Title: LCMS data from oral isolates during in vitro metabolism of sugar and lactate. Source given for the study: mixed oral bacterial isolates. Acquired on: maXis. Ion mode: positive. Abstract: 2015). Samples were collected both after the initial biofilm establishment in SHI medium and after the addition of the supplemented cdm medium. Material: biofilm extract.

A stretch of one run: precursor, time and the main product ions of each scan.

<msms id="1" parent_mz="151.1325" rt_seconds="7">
<mz_values>120.0808 134.0968 135.1044 136.1091 137.1139 149.1237 151.1299</mz_values>
<intensity_values>1158 3166 10000 1213 451 400 1640</intensity_values>
</msms>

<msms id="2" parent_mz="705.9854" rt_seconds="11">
<mz_values>211.8758 337.1012 365.2112 549.1471 578.8495 582.0030 596.3415 599.9871 609.5453 644.0110 645.0157 665.9825 667.9562 705.9903</mz_values>
<intensity_values>1140 1204 1140 1032 1011 968 1032 1140 1226 10000 1312 1720 968 3999</intensity_values>
</msms>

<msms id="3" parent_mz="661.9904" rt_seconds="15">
<mz_values>106.9503 158.9632 206.8910 226.9485 242.9206 250.8663 318.8549 322.8851 366.9132 464.8164 528.7635 659.8949 659.9842 661.9814</mz_values>
<intensity_values>489 483 511 670 516 406 472 472 412 478 412 450 10000 1384</intensity_values>
</msms>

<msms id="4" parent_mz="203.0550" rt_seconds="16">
<mz_values>100.0737 142.9441 144.0145 157.1002 164.9308 201.0897 203.0525</mz_values>
<intensity_values>700 332 481 306 1680 376 10000</intensity_values>
</msms>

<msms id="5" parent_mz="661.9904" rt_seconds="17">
<mz_values>112.8942 180.9036 196.8803 203.0515 212.8328 219.0241 244.8698 266.8829 302.8316 322.8445 436.7197 446.6617 659.9823 661.9903</mz_values>
<intensity_values>814 988 1753 2085 590 1271 939 656 905 806 615 773 10000 1204</intensity_values>
</msms>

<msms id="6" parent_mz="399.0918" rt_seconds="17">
<mz_values>96.9273 142.9541 158.9203 164.9303 180.9026 186.9121 216.8325 218.8823 219.0484 238.8663 261.0577 300.8605 300.9713 322.8435</mz_values>
<intensity_values>1025 1160 2874 2839 10000 1210 1631 1562 1261 1395 1882 1547 1193 1042</intensity_values>
</msms>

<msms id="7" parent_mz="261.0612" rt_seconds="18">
<mz_values>124.9359 142.9461 144.0144 164.9302 171.0254 201.0368 203.0519 229.0311 230.0352 243.0489 243.0924 244.8936 259.0406 261.0585</mz_values>
<intensity_values>199 450 163 1271 251 359 316 3628 402 359 168 215 902 10000</intensity_values>
</msms>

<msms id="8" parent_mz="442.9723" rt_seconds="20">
<mz_values>164.9283 203.0507 229.0308 234.9056 243.0147 244.9794 247.0448 261.0574 262.0599 262.9017 263.0635 263.9080 280.9140 349.1328</mz_values>
<intensity_values>2222 942 2039 1106 587 673 1865 10000 2433 712 827 587 587 615</intensity_values>
</msms>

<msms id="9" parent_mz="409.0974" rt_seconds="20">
<mz_values>136.9318 196.9533 203.0518 204.0552 214.9602 217.0281 226.9585 229.0337 231.0443 256.9672 262.0606 294.0576 316.9961 335.0001</mz_values>
<intensity_values>1652 1742 10000 2729 2101 2423 2944 5083 1957 1508 2083 1346 2874 1670</intensity_values>
</msms>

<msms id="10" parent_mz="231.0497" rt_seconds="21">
<mz_values>97.0036 115.9455 130.9686 142.9498 144.9544 157.0252 159.0241 161.9613 170.9576 176.9473 196.9474 199.0231 204.9812 231.0464</mz_values>
<intensity_values>1326 1349 1581 2325 1511 1698 3093 1442 1488 1395 1418 3232 1465 10000</intensity_values>
</msms>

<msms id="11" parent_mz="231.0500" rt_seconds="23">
<mz_values>98.9717 124.0093 135.0679 144.9585 146.0058 154.0197 168.0144 171.0210 174.9963 190.9626 199.0184 213.0391 214.9719 231.0461</mz_values>
<intensity_values>1387 1335 1199 1644 1233 1182 2329 1730 1233 2123 3254 1952 1250 10000</intensity_values>
</msms>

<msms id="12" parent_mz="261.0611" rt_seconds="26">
<mz_values>128.0335 153.0334 172.1176 174.9902 178.0370 199.0217 200.9451 213.1132 229.0309 236.9721 241.0330 243.0468 259.0411 261.0576</mz_values>
<intensity_values>164 175 159 290 164 353 194 168 980 238 189 589 1366 10000</intensity_values>
</msms>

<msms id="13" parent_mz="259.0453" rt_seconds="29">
<mz_values>110.9726 112.0086 115.9648 124.9982 142.9487 152.9767 199.0218 199.0684 222.9552 235.0184 257.1024 257.1379 257.2624 259.0428</mz_values>
<intensity_values>1564 1198 1048 1115 1731 999 1647 1015 1015 1065 1015 1031 1148 10000</intensity_values>
</msms>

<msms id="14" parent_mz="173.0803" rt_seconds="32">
<mz_values>90.9022 92.9349 109.0085 125.0493 126.0059 131.9990 135.0031 136.9325 140.9948 146.9331 150.0164 151.9378 165.0098 173.0784</mz_values>
<intensity_values>1272 1470 1404 1886 1404 3179 1558 5020 1666 1426 2214 1404 1600 10000</intensity_values>
</msms>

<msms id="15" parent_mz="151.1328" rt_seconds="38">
<mz_values>100.9235 107.0727 110.0103 116.9333 118.0140 120.0267 120.0806 124.0765 132.0779 134.0961 135.1043 136.1057 149.0226 151.1292</mz_values>
<intensity_values>853 1213 943 928 1317 1078 4864 958 883 7769 10000 4072 883 4446</intensity_values>
</msms>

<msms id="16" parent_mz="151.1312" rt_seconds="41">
<mz_values>90.9750 91.0509 115.0557 120.0778 123.0257 132.0275 133.0104 134.0975 134.9477 135.1036 136.1070 136.9334 139.9334 151.1288</mz_values>
<intensity_values>529 466 571 1651 815 678 730 4255 561 10000 1037 1714 550 2413</intensity_values>
</msms>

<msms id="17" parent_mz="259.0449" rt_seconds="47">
<mz_values>126.0774 129.9979 130.9992 146.0107 157.0128 157.9519 166.9456 168.0248 169.0220 188.9939 227.0120 237.9934 257.2421 259.0417</mz_values>
<intensity_values>687 583 618 812 778 835 652 732 824 606 709 641 972 10000</intensity_values>
</msms>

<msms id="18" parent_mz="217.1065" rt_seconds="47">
<mz_values>98.9757 103.0398 109.0986 112.0402 113.9611 128.9852 129.0218 159.0303 162.9481 174.9893 189.0389 193.0163 211.2070 217.1052</mz_values>
<intensity_values>806 859 698 859 698 1946 899 2362 819 1100 712 739 912 10000</intensity_values>
</msms>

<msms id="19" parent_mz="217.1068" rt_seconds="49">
<mz_values>97.0135 118.9586 119.0259 159.0298 160.9903 161.9868 169.1049 174.9907 175.9956 176.9341 180.0182 185.0109 189.8854 217.1034</mz_values>
<intensity_values>618 698 687 3638 606 663 709 595 675 606 652 663 675 10000</intensity_values>
</msms>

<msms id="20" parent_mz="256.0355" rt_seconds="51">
<mz_values>103.0398 159.0317 160.0347 165.8956 173.9816 174.0184 183.1478 205.1826 208.0576 219.0488 220.0548 239.1553 240.9252 256.0381</mz_values>
<intensity_values>4023 3372 3491 3372 3608 3728 4614 3608 5029 10000 3550 3728 3433 4143</intensity_values>
</msms>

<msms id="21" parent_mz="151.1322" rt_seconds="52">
<mz_values>95.0146 106.0595 119.0367 120.0802 121.0646 129.0218 132.0001 133.0907 134.0966 135.1042 136.1067 136.9339 149.0880 151.1301</mz_values>
<intensity_values>767 469 629 1888 561 767 606 458 5906 10000 3123 583 732 3580</intensity_values>
</msms>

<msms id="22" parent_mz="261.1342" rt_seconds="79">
<mz_values>128.9833 134.1003 136.9292 153.0161 154.0864 173.0352 173.9815 191.0141 217.9438 219.0175 220.2001 237.8950 245.0635 259.0410</mz_values>
<intensity_values>8548 8263 7537 7973 6668 7247 7247 8695 10000 7394 7826 8263 7247 7100</intensity_values>
</msms>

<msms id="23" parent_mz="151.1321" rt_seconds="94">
<mz_values>94.0665 106.0677 108.9857 113.9653 120.0800 122.0982 132.0024 132.0847 132.1625 132.9048 134.0967 135.1040 136.1072 151.1291</mz_values>
<intensity_values>1456 1097 1118 1266 1413 886 1118 1308 1266 1139 4366 10000 3353 4304</intensity_values>
</msms>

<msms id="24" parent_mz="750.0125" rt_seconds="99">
<mz_values>130.1590 131.1597 332.2296 371.9545 413.2624 447.9283 484.9277 504.3399 614.8480 622.0567 644.0034 705.9779 706.9511 715.8848</mz_values>
<intensity_values>10000 912 894 801 894 819 838 745 856 1099 1434 912 856 1210</intensity_values>
</msms>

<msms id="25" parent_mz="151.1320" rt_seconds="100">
<mz_values>94.0800 106.0677 107.0847 108.9982 110.9755 120.0807 132.0053 134.0337 134.0949 135.0008 135.1049 136.1086 137.1109 151.1286</mz_values>
<intensity_values>1065 1302 966 1499 1281 2603 2188 1360 4239 986 10000 1203 1302 3470</intensity_values>
</msms>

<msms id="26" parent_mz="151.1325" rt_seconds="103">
<mz_values>106.0001 107.0847 120.0802 122.0344 122.1092 123.0655 129.0195 131.0666 132.0088 134.0199 134.0951 134.9454 135.1034 136.1075</mz_values>
<intensity_values>1637 1576 3183 1516 1486 1425 2001 1849 1606 1273 8823 2062 10000 5640</intensity_values>
</msms>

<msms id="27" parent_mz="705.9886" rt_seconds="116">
<mz_values>294.2111 302.9456 381.9577 426.0511 468.4600 581.3843 582.0078 602.0203 617.9636 622.0087 643.8732 644.0072 645.0099 691.0084</mz_values>
<intensity_values>1120 1100 1042 792 850 850 927 1583 2529 830 1100 10000 2817 869</intensity_values>
</msms>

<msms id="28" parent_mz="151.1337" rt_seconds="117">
<mz_values>56.9635 107.0868 118.0680 120.0853 128.0205 132.0002 134.0970 134.9638 135.0078 135.1045 136.1059 136.9315 148.1127 151.1313</mz_values>
<intensity_values>707 797 1092 861 822 1298 4048 797 913 10000 2480 836 1581 1890</intensity_values>
</msms>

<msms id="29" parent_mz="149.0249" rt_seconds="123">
<mz_values>94.0646 106.0657 110.9789 118.9455 120.0825 122.0960 132.0034 134.0964 135.1056 136.0783 136.1084 136.9293 149.0225</mz_values>
<intensity_values>1456 1648 1263 1648 2032 961 3325 5962 10000 1373 2856 632 5991</intensity_values>
</msms>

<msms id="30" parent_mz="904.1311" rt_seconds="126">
<mz_values>283.1040 285.7021 286.9818 371.1603 503.3436 517.5834 548.7408 555.0525 580.5019 595.5198 609.1222 644.0074 706.8505 712.4383</mz_values>
<intensity_values>3372 1236 1349 1124 1191 2157 1505 1124 1595 1191 1550 10000 1686 1101</intensity_values>
</msms>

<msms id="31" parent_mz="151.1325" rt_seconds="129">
<mz_values>93.0693 107.0703 110.0082 111.0083 118.9173 120.0804 132.0046 134.0954 135.1039 136.1069 149.1124 151.1292</mz_values>
<intensity_values>620 523 924 474 681 924 535 3464 10000 1933 620 2332</intensity_values>
</msms>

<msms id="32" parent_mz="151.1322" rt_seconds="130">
<mz_values>102.9247 105.0311 106.0656 110.9726 115.0515 120.0789 131.0028 132.0049 134.0967 134.9385 134.9986 135.1036 136.1084 151.1304</mz_values>
<intensity_values>1131 1282 1383 1684 1457 2262 1332 3870 5506 1609 1030 10000 3769 1785</intensity_values>
</msms>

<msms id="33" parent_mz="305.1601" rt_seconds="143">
<mz_values>130.9868 134.9615 153.0161 165.9776 184.8999 203.8705 226.8980 235.0520 253.0566 266.8789 278.9375 282.1040 284.9390 305.1562</mz_values>
<intensity_values>1191 1002 1096 1077 1172 1002 983 1021 1379 1191 945 964 1153 10000</intensity_values>
</msms>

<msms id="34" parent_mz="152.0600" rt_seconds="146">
<mz_values>104.0523 106.0676 110.9746 112.9879 120.0856 128.9840 132.0732 134.0963 135.1043 136.1069 146.9934 149.0126 150.1270</mz_values>
<intensity_values>613 588 588 601 1213 907 772 2133 3259 3259 723 833 10000</intensity_values>
</msms>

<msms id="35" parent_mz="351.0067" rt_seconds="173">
<mz_values>131.0020 184.9459 190.8821 205.0115 212.9255 217.1014 245.1539 255.1217 266.8756 270.8862 309.0973 312.9724 329.0594 349.1812</mz_values>
<intensity_values>1365 1259 1194 1259 1259 1172 1024 1343 1151 1279 1365 1151 1215 10000</intensity_values>
</msms>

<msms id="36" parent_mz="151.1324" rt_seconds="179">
<mz_values>100.9875 108.0811 110.0062 110.9726 112.9542 120.0808 121.0865 128.9608 132.0077 133.0242 134.0962 134.9423 135.1040 136.1084</mz_values>
<intensity_values>598 1125 994 682 610 1831 622 575 802 766 2813 1532 10000 1377</intensity_values>
</msms>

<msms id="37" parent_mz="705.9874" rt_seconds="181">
<mz_values>350.9350 370.9649 396.4886 431.8962 460.9526 472.9507 476.0287 555.2402 562.0190 608.7835 611.1182 642.6622 644.0086 657.9736</mz_values>
<intensity_values>1746 1349 1587 1641 1376 1772 1852 1561 1455 1852 1641 1746 10000 1482</intensity_values>
</msms>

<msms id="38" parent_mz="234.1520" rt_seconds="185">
<mz_values>118.0854 125.0338 129.0648 145.9747 146.0968 147.0708 160.9929 165.9033 181.9782 193.9049 209.9883 211.1261 217.9880 234.1499</mz_values>
<intensity_values>1124 1183 1262 966 3826 1262 927 1105 1046 1124 1065 1183 947 10000</intensity_values>
</msms>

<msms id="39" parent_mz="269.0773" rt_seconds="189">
<mz_values>103.0549 105.0698 112.0174 121.0214 121.0636 130.0271 131.0506 155.0433 159.0108 163.0384 164.0503 177.0295 186.0447 223.0301</mz_values>
<intensity_values>4270 4158 5796 6382 2135 3596 3035 7529 7573 4202 5034 6001 10000 2966</intensity_values>
</msms>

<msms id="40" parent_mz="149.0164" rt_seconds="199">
<mz_values>104.0118 106.0032 118.0703 120.0804 122.0169 122.1026 128.9518 132.0034 134.0954 135.0680 135.1034 136.1044 146.9984 147.0925</mz_values>
<intensity_values>1070 828 599 784 485 670 884 898 5181 599 10000 770 670 784</intensity_values>
</msms>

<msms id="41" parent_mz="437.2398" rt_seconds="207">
<mz_values>140.9193 159.0067 201.9174 207.0570 210.9902 225.1777 235.0827 265.0615 341.0882 344.2380 353.1532 378.1598 420.2097 437.2362</mz_values>
<intensity_values>878 864 699 754 878 1029 796 933 960 741 1042 960 1138 10000</intensity_values>
</msms>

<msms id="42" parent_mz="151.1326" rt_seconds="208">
<mz_values>103.0560 105.0536 106.0657 107.0724 116.9356 118.0660 119.0755 120.0803 132.0051 134.0950 135.1046 136.1053 148.1128 151.1289</mz_values>
<intensity_values>554 430 1204 468 507 507 478 2038 593 3491 10000 2190 803 2038</intensity_values>
</msms>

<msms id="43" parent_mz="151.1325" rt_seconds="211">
<mz_values>88.0137 91.0586 110.9781 115.0494 120.0820 121.0844 122.0939 132.0032 133.0013 134.0959 135.1041 136.1067 151.1286</mz_values>
<intensity_values>508 774 647 577 1212 647 612 1697 612 4596 10000 531 3302</intensity_values>
</msms>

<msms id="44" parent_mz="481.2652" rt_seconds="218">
<mz_values>179.1169 279.9790 287.9200 291.1812 331.2184 367.0389 380.2254 380.6718 405.0385 434.1244 458.7208 467.4961 478.7422 481.2627</mz_values>
<intensity_values>1487 1295 1534 1847 1343 1343 1343 1798 1390 1631 1559 1583 1487 10000</intensity_values>
</msms>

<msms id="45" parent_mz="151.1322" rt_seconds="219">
<mz_values>95.0690 107.0765 120.0806 121.0822 123.0147 128.9789 131.0028 132.0016 134.0955 135.1036 136.1055 138.9699 149.1148 151.1316</mz_values>
<intensity_values>650 628 1118 415 543 554 426 830 3577 10000 1672 522 500 1353</intensity_values>
</msms>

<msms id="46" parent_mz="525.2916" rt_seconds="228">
<mz_values>123.0545 245.1291 252.1584 305.9356 317.1335 319.1142 357.4408 424.5082 428.6515 449.0201 502.8930 506.3174 508.9809 521.4893</mz_values>
<intensity_values>8799 7067 7198 7336 7867 6932 7336 6932 10000 6667 7336 7867 8930 7198</intensity_values>
</msms>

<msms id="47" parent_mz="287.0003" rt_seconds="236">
<mz_values>101.9518 120.0093 138.0939 162.0375 165.9742 167.9921 168.0765 168.9918 169.9850 197.9505 198.9562 199.9652 211.1463 238.0580</mz_values>
<intensity_values>929 988 1003 929 1003 10000 1077 1165 1372 1327 1017 4070 885 1047</intensity_values>
</msms>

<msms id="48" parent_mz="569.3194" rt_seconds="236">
<mz_values>116.0334 185.9488 294.8774 308.1605 322.1933 334.9158 385.3104 391.4051 413.2747 474.9092 484.9499 497.1878 534.4993 569.3148</mz_values>
<intensity_values>1022 1190 967 911 1060 948 873 1078 873 1115 892 985 1115 10000</intensity_values>
</msms>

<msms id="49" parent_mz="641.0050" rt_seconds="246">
<mz_values>135.0056 236.9784 282.9741 395.9225 406.9434 464.9052 488.0579 554.0689 574.1094 594.8601 595.9090 602.0176 618.1049 641.0103</mz_values>
<intensity_values>3193 4397 3916 3433 3433 3916 3674 3374 3855 5181 3977 3193 4158 10000</intensity_values>
</msms>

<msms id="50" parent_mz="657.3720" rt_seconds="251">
<mz_values>142.9393 250.9810 308.9052 353.9877 364.9563 386.3972 400.8598 429.9423 477.0324 478.9600 504.2329 534.1819 563.9357 655.7093</mz_values>
<intensity_values>6027 10000 6848 6300 8630 8763 6712 7121 8763 7261 6985 6572 6436 9036</intensity_values>
</msms>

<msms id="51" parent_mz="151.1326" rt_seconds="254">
<mz_values>94.0665 95.0322 97.9646 104.0057 110.0083 116.0656 120.0809 123.0964 124.0145 134.0972 135.1044 136.1066 137.1099 151.1300</mz_values>
<intensity_values>661 558 706 592 558 661 1230 797 570 4487 10000 1208 638 5513</intensity_values>
</msms>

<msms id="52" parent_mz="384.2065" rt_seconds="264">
<mz_values>133.0885 178.1460 190.9868 281.9739 290.9706 315.9474 337.9566 361.2852 362.0081 362.9819 363.2588 373.2069 381.7066 384.2008</mz_values>
<intensity_values>1080 1149 1561 1029 1063 1115 1321 1063 1080 1183 1132 1029 1080 10000</intensity_values>
</msms>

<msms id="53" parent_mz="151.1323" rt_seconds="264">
<mz_values>107.0704 107.0868 110.9772 119.0715 120.0802 128.0178 131.0530 132.0083 132.0825 134.0977 135.1035 136.1069 149.1221 151.1313</mz_values>
<intensity_values>439 1015 429 565 460 554 680 533 638 2812 10000 3420 669 3607</intensity_values>
</msms>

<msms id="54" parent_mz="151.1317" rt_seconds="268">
<mz_values>95.0749 107.0848 108.0818 120.0832 122.0983 128.9880 131.0052 132.0013 134.0965 135.1045 136.0737 136.1073 148.1080 151.1311</mz_values>
<intensity_values>747 505 547 1105 621 526 758 558 5187 10000 547 1400 631 3790</intensity_values>
</msms>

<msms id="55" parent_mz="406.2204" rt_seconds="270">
<mz_values>131.0056 166.0880 172.0995 215.7490 273.0067 280.0757 311.9417 323.2227 331.1353 336.9330 345.1989 356.9596 394.7076 406.2171</mz_values>
<intensity_values>1078 1196 1118 1588 1196 1235 1098 1196 1177 1490 1157 1353 1549 10000</intensity_values>
</msms>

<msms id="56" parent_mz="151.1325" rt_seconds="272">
<mz_values>105.0343 107.0745 108.0818 110.0062 116.9334 120.0819 132.0024 134.0963 135.1034 136.1079 137.1110 149.0589 149.1197 151.1313</mz_values>
<intensity_values>731 816 779 743 670 1668 840 3349 10000 694 694 1558 1291 2302</intensity_values>
</msms>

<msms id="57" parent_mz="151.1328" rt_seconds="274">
<mz_values>94.0766 110.0584 110.9727 116.9270 120.0820 121.0844 123.9524 133.0081 134.0959 135.1035 136.1066 149.0613 149.1319 151.1299</mz_values>
<intensity_values>756 1101 729 650 1485 942 716 703 4760 10000 2135 756 1047 2360</intensity_values>
</msms>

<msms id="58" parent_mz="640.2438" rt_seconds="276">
<mz_values>330.9106 363.2625 376.9456 420.2913 456.9875 478.0457 478.9991 500.4993 580.7563 584.1040 602.0181 604.6023 619.3422 622.0245</mz_values>
<intensity_values>7217 5980 5569 6083 7632 5980 6806 6186 7115 6289 6704 7423 6289 10000</intensity_values>
</msms>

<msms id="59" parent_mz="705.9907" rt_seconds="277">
<mz_values>193.0467 239.9747 323.2264 331.8850 471.0396 496.8859 508.4421 584.6763 589.5370 622.0045 644.0104 645.0840 685.9748 705.9890</mz_values>
<intensity_values>1725 2251 2310 1725 1696 1783 1637 2164 1754 1989 10000 1637 3274 1608</intensity_values>
</msms>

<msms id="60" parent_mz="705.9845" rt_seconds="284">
<mz_values>347.9144 404.9023 456.8599 471.0009 477.9891 483.9204 555.4373 564.9521 567.5236 602.9836 622.0198 634.8110 644.0139 645.0079</mz_values>
<intensity_values>1428 1106 1267 1152 1337 1428 1313 1405 1451 1405 1106 1198 10000 1567</intensity_values>
</msms>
